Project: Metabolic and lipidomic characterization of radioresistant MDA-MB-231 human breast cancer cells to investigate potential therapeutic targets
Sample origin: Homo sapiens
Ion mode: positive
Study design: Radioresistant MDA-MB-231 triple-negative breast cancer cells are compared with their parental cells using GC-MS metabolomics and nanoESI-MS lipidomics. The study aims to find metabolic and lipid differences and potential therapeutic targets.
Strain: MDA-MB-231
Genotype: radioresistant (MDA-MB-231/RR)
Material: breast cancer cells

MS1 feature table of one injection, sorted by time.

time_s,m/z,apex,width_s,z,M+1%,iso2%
28,706.5,2.1e4,8,-,-,-
28,623.6,2.0e4,4,-,-,-
28,581.0,1.7e4,1,-,-,-
28,1129.7,1.7e4,1,-,-,-
28,828.7,2.3e4,1,-,-,-
28,638.0,2.0e4,2,-,-,-
28,1042.9,1.9e4,8,1,96,-
28,1121.4,1.7e4,1,-,-,-
28,606.1,1.7e4,3,-,-,-
29,686.2,2.7e4,7,-,-,-
29,1054.4,2.1e4,2,1,61,-
29,835.7,2.0e4,3,-,-,-
29,521.5,2.0e4,1,-,-,-
29,1033.7,2.0e4,4,-,-,-
29,586.3,1.7e4,3,-,-,-
29,1019.9,1.7e4,5,-,-,-
29,626.1,1.6e4,1,-,-,-
29,830.5,2.6e4,1,-,-,-
29,485.0,2.3e4,8,-,-,-
29,580.5,2.3e4,6,-,-,-
29,823.1,2.1e4,3,-,-,-
29,833.2,2.0e4,1,-,-,-
29,1038.8,2.0e4,1,-,-,-
29,773.5,1.8e4,5,-,-,-
29,1067.1,1.7e4,1,-,-,-
29,794.3,1.7e4,1,-,-,-
29,1059.9,1.7e4,1,-,-,-
29,685.2,1.7e4,2,-,-,-
29,747.4,2.4e4,13,-,-,-
29,813.9,2.1e4,1,-,-,-
29,633.1,2.0e4,1,-,-,-
29,630.8,1.9e4,6,-,-,-
29,769.6,1.8e4,2,1,66,-
29,533.2,1.8e4,4,-,-,-
29,1007.1,1.7e4,1,-,-,-
29,627.4,2.5e4,5,-,-,-
29,773.0,2.2e4,3,-,-,-
29,746.2,1.9e4,1,-,-,-
29,562.7,1.9e4,2,-,-,-
29,842.8,1.7e4,1,-,-,-
29,734.6,3.5e4,9,-,-,-
29,625.0,2.7e4,7,-,-,-
29,504.6,2.7e4,4,-,-,-
29,625.1,2.5e4,5,-,-,-
29,825.2,2.5e4,5,-,-,-
29,592.3,2.4e4,1,-,-,-
29,1034.4,2.1e4,19,-,-,-
29,1039.6,1.9e4,1,-,-,-
29,794.5,1.9e4,6,-,-,-
29,747.7,1.8e4,4,-,-,-
29,532.3,3.2e4,7,-,-,-
29,828.3,2.0e4,5,-,-,-
29,615.1,1.9e4,2,-,-,-
29,616.1,1.7e4,1,-,-,-
29,485.2,1.7e4,3,-,-,-
29,677.1,2.1e4,2,-,-,-
29,686.4,2.0e4,2,-,-,-
29,1000.3,1.9e4,2,-,-,-
29,1038.2,1.8e4,2,-,-,-
29,622.9,2.9e4,8,-,-,-
29,835.3,2.6e4,5,-,-,-
29,768.5,2.5e4,9,-,-,-
29,626.0,2.5e4,6,-,-,-
29,1037.3,2.0e4,2,1,101,-
29,1032.8,1.9e4,3,-,-,-
29,626.3,1.9e4,1,-,-,-
29,984.8,1.8e4,2,-,-,-
29,792.1,1.7e4,3,-,-,-
29,733.5,3.1e4,8,-,-,-
29,686.9,2.4e4,6,-,-,-
29,592.0,2.3e4,6,-,-,-
29,810.8,2.2e4,1,-,-,-
29,894.5,2.0e4,4,-,-,-
29,641.7,2.0e4,7,-,-,-
29,628.5,2.0e4,2,-,-,-
29,1040.5,1.9e4,2,-,-,-
29,616.2,1.9e4,1,-,-,-
29,944.0,1.8e4,4,-,-,-
30,718.4,2.7e4,15,1,59,-
30,720.9,2.5e4,3,-,-,-
30,797.7,2.4e4,9,-,-,-
30,685.1,2.2e4,8,-,-,-
30,746.9,2.1e4,2,-,-,-
30,584.6,2.0e4,1,-,-,-
30,810.2,1.9e4,1,-,-,-
30,850.4,1.8e4,1,-,-,-
30,831.7,1.8e4,1,-,-,-
30,564.2,3.3e4,5,-,-,-
30,810.5,2.7e4,5,-,-,-
30,772.3,2.5e4,1,-,-,-
30,777.1,2.1e4,7,1,75,-
30,772.6,2.0e4,5,1,72,-
30,670.9,1.9e4,1,-,-,-
30,1169.3,3.0e4,1,-,-,-
30,628.1,2.4e4,3,-,-,-
30,824.4,2.4e4,10,-,-,-
30,824.7,2.1e4,6,-,-,-
30,791.5,1.9e4,2,-,-,-
30,752.5,1.7e4,3,-,-,-
30,611.4,3.0e4,3,-,-,-
